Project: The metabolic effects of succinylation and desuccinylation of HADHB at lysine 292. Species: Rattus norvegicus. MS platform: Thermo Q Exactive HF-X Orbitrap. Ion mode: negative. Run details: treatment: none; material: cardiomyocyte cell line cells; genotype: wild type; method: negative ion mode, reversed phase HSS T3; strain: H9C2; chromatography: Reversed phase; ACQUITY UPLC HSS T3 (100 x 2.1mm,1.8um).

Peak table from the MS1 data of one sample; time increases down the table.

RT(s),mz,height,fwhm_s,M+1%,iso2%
226,134.942,1.1e6,24,-,-
226,634.225,7.7e5,5,-,-
226,153.055,5.9e5,5,-,-
226,217.042,4.7e5,8,-,-
226,146.965,4.5e5,11,-,-
226,438.135,6.6e6,10,27,7
226,208.930,7.4e5,32,-,-
226,402.010,6.2e5,18,-,-
227,154.927,4.5e6,20,-,-
227,460.116,8.1e5,8,-,-
227,360.156,7.6e5,7,-,-
227,96.921,6.6e5,18,-,-
227,245.093,4.8e5,5,-,-
228,513.156,3.4e6,9,23,-
228,202.090,3.1e6,5,15,-
228,146.024,1.0e6,11,-,-
228,174.055,9.2e5,6,-,-
228,243.124,8.5e5,23,-,-
228,158.126,4.7e5,16,-,-
228,299.006,4.6e5,9,-,-
229,538.146,3.4e6,5,29,-
229,337.040,1.2e6,5,-,-
229,255.009,8.1e5,5,-,-
229,211.133,4.7e5,20,-,-
229,93.034,4.1e6,10,-,-
229,204.066,3.7e6,7,12,-
229,217.002,2.5e6,34,-,-
229,132.945,2.5e6,59,-,-
229,177.055,1.2e6,5,-,-
229,146.982,1.0e6,21,-,-
229,452.148,8.9e5,6,-,-
229,140.011,5.5e5,20,-,-
229,181.050,4.9e5,11,-,-
230,350.116,2.3e6,5,-,-
230,367.174,1.9e6,5,-,-
230,83.024,1.1e6,6,-,-
230,688.604,9.0e5,5,-,-
230,106.040,6.4e5,7,-,-
230,375.129,4.9e5,4,-,-
230,163.075,4.8e5,19,-,-
